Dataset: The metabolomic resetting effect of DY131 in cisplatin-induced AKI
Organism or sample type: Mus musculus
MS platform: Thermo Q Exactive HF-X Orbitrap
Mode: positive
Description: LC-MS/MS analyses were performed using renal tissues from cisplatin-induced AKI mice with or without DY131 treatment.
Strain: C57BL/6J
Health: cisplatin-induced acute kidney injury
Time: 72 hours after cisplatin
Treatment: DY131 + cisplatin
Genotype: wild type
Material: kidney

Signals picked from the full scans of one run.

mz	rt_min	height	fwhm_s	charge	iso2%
289.1	5.16	8.7e4	4	-	-
195.0	5.16	7.2e4	18	-	-
1023.3	5.16	7.0e4	7	-	-
993.6	5.16	5.4e4	5	-	-
825.5	5.16	5.1e4	8	-	-
232.1	5.16	5.1e4	8	-	-
978.6	5.16	4.9e4	9	1	-
158.1	5.16	4.7e4	18	-	-
1037.6	5.16	4.7e4	7	-	-
1037.9	5.16	4.3e4	6	-	-
993.3	5.16	4.0e4	5	-	-
115.1	5.16	3.9e4	9	-	-
248.0	5.16	3.7e4	8	-	-
1021.3	5.16	3.6e4	10	-	-
210.0	5.16	3.4e4	5	-	-
1008.6	5.16	3.4e4	7	-	-
782.7	5.16	3.2e4	7	-	-
963.6	5.16	3.0e4	9	-	-
311.0	5.16	2.7e4	4	-	-
964.2	5.16	2.6e4	7	-	-
260.1	5.17	2.1e5	5	-	-
1022.9	5.17	8.4e4	6	-	-
155.1	5.17	7.7e4	14	-	-
212.1	5.17	6.0e4	4	-	-
792.8	5.17	5.8e4	11	1	-
98.1	5.17	5.6e4	16	-	-
847.6	5.17	5.6e4	7	1	-
858.6	5.17	4.3e4	6	-	-
836.8	5.17	3.5e4	9	-	-
288.1	5.19	1.9e5	5	-	-
723.4	5.19	6.8e4	7	-	-
804.7	5.19	6.4e4	7	-	-
657.4	5.19	5.3e4	6	-	-
803.7	5.19	5.3e4	9	1	-
723.9	5.19	5.1e4	4	-	-
815.8	5.19	4.9e4	6	-	-
1022.6	5.19	4.7e4	8	-	-
701.9	5.19	3.4e4	4	-	-
129.1	5.20	7.2e4	10	-	-
825.7	5.20	6.8e4	8	1	-
858.9	5.20	6.5e4	9	1	-
679.4	5.20	5.6e4	5	-	-
745.4	5.20	5.3e4	6	-	-
826.4	5.20	4.7e4	13	-	-
837.8	5.20	4.6e4	6	-	-
836.6	5.20	4.4e4	11	-	-
804.4	5.20	4.1e4	4	-	-
576.3	5.20	3.3e4	4	-	-
286.1	5.20	2.8e4	8	-	-
279.0	5.22	1.8e5	4	-	-
153.1	5.22	1.8e5	4	-	-
320.1	5.22	1.6e5	6	-	-
241.0	5.22	1.2e5	15	-	-
263.1	5.22	1.1e5	5	-	-
205.1	5.22	9.2e4	6	-	-
225.0	5.22	8.8e4	4	-	-
323.0	5.22	8.4e4	15	-	-
159.0	5.22	6.6e4	14	-	-
859.1	5.22	5.8e4	6	-	-
815.0	5.22	5.4e4	7	-	-
827.0	5.22	3.6e4	7	-	-
84.0	5.23	3.0e5	12	-	-
237.2	5.23	7.1e4	4	-	-
209.1	5.23	6.5e4	5	-	-
171.1	5.25	2.3e5	11	-	-
101.1	5.26	1.3e5	31	-	-
768.1	5.28	1.5e5	6	-	-
1018.1	5.29	4.2e5	4	-	-
813.6	5.29	3.8e5	4	-	-
270.0	5.29	3.5e5	8	-	-
814.6	5.29	3.4e5	5	-	-
893.0	5.29	1.2e5	5	-	-
287.0	5.29	1.1e5	6	-	-
925.6	5.29	9.4e4	6	-	-
200.0	5.29	7.6e4	36	-	-
187.0	5.31	3.7e5	7	-	-
330.0	5.31	2.7e5	12	-	-
230.0	5.31	1.6e5	5	-	-
149.0	5.31	1.4e5	5	-	-
332.5	5.31	1.2e5	7	-	-
881.4	5.31	1.2e5	7	-	-
110.0	5.31	1.1e5	11	-	-
298.1	5.31	1.0e5	12	-	-
145.0	5.32	3.4e5	43	-	-
94.1	5.32	9.5e4	8	-	-
106.1	5.34	2.9e5	4	-	-
433.2	5.34	2.0e5	4	-	-
773.1	5.34	1.5e5	8	-	-
387.0	5.36	2.2e5	4	-	-
83.0	5.36	1.4e5	16	-	-
395.5	5.36	1.3e5	4	-	-
310.1	5.36	1.3e5	16	-	-
196.0	5.36	1.0e5	22	-	-
398.0	5.36	9.5e4	5	-	-
173.1	5.36	9.2e4	13	-	-
523.0	5.36	8.5e4	4	-	-
414.0	5.37	3.9e5	10	-	-
111.1	5.37	3.0e5	16	-	-
148.0	5.37	2.1e5	11	-	-
166.1	5.37	1.2e5	14	-	-
269.1	5.37	1.1e5	5	-	-
334.0	5.37	1.1e5	4	-	-
124.1	5.37	1.1e5	5	-	-
100.1	5.37	1.0e5	14	-	-
359.1	5.37	6.2e4	9	-	-
90.1	5.39	7.4e4	16	-	-
326.1	5.39	7.3e4	5	-	-
219.0	5.40	3.7e5	5	-	-
159.1	5.40	2.5e5	6	-	-
344.0	5.40	2.2e5	5	-	-
209.1	5.40	2.1e5	6	-	-
271.2	5.40	2.0e5	6	-	-
383.1	5.40	1.6e5	5	-	-
242.1	5.40	1.6e5	8	-	-
318.2	5.40	1.0e5	4	-	-
161.1	5.40	1.0e5	4	-	-
186.1	5.40	9.5e4	8	-	-
469.0	5.40	7.1e4	4	-	-
344.2	5.40	6.0e4	12	-	-
259.1	5.40	4.4e4	5	-	-
303.1	5.40	3.8e4	4	-	-
243.1	5.42	3.4e5	6	-	-
263.1	5.42	2.7e5	9	-	-
122.1	5.42	2.7e5	12	-	-
391.1	5.42	1.5e5	5	-	-
320.1	5.42	1.5e5	6	-	-
279.0	5.42	1.4e5	5	-	-
228.1	5.42	9.8e4	6	-	-
407.1	5.42	8.4e4	6	-	-
89.1	5.42	7.0e4	16	-	-
257.1	5.42	4.9e4	8	-	-
91.0	5.43	2.5e5	5	-	-
309.1	5.43	4.8e4	5	-	-
147.0	5.45	2.9e5	6	-	-
261.1	5.45	9.8e4	8	-	-
332.0	5.45	7.2e4	8	-	-
158.0	5.45	2.8e4	7	-	-
144.1	5.46	2.4e5	5	-	-
187.1	5.46	4.1e4	7	-	-
74.1	5.46	3.8e4	14	-	-
288.3	5.48	4.3e4	8	-	-
256.2	5.48	3.6e4	10	-	-
304.1	5.48	2.9e4	11	-	-
128.1	5.49	2.1e5	13	-	-
430.2	5.49	8.3e4	7	-	-
361.1	5.49	4.6e4	6	-	-
105.1	5.51	3.5e5	8	-	-
277.1	5.51	2.6e5	4	-	-
155.1	5.51	1.5e5	14	-	-
75.1	5.51	1.2e5	7	-	-
98.1	5.51	9.9e4	10	-	-
299.1	5.51	8.8e4	3	-	-
157.1	5.52	3.3e5	4	-	-
255.1	5.52	2.5e5	5	-	-
83.1	5.52	1.3e5	7	-	-
146.0	5.52	8.5e4	5	-	-
174.1	5.52	7.7e4	5	-	-
70.1	5.52	7.0e4	4	-	-
307.0	5.52	6.6e4	10	-	-
249.1	5.52	5.6e4	4	-	-
176.0	5.54	1.2e5	4	-	-
339.1	5.54	9.5e4	4	-	-
362.1	5.55	1.9e5	4	-	-
387.9	5.57	4.0e5	4	1	-
294.9	5.57	3.5e5	10	-	-
156.0	5.57	3.0e5	10	-	-
189.1	5.57	1.4e5	4	-	-
218.9	5.59	2.8e5	10	-	-
184.9	5.59	2.6e5	5	-	-
280.9	5.60	2.6e5	6	-	-
768.7	5.60	1.3e5	5	-	-
376.9	5.60	1.0e5	8	-	-
414.9	5.60	9.5e4	7	-	-
570.8	5.62	3.7e5	5	-	-
201.9	5.62	3.4e5	5	-	-
728.8	5.62	3.2e5	4	-	-
1020.7	5.62	3.2e5	4	-	-
112.9	5.62	2.7e5	7	-	-
378.8	5.62	2.2e5	5	-	-
866.7	5.62	1.9e5	4	-	-
278.9	5.62	1.3e5	8	-	-
194.9	5.62	1.2e5	7	-	-
153.0	5.62	1.1e5	6	-	-
82.0	5.62	9.7e4	7	-	-
220.9	5.62	8.3e4	5	-	-
192.9	5.63	3.9e5	7	-	-
472.8	5.63	3.4e5	6	-	-
584.8	5.63	3.0e5	5	-	-
826.8	5.63	3.0e5	5	-	-
318.9	5.63	2.3e5	5	-	-
964.7	5.63	2.1e5	5	-	-
122.9	5.63	1.6e5	6	-	-
123.9	5.63	1.1e5	6	-	-
1010.7	5.63	1.1e5	4	-	-
392.9	5.65	3.2e5	8	-	-
316.9	5.65	2.9e5	6	-	-
136.5	5.65	1.9e5	5	-	-
804.7	5.65	1.6e5	6	-	-
806.7	5.65	1.0e5	6	-	-
722.7	5.65	6.6e4	5	-	-
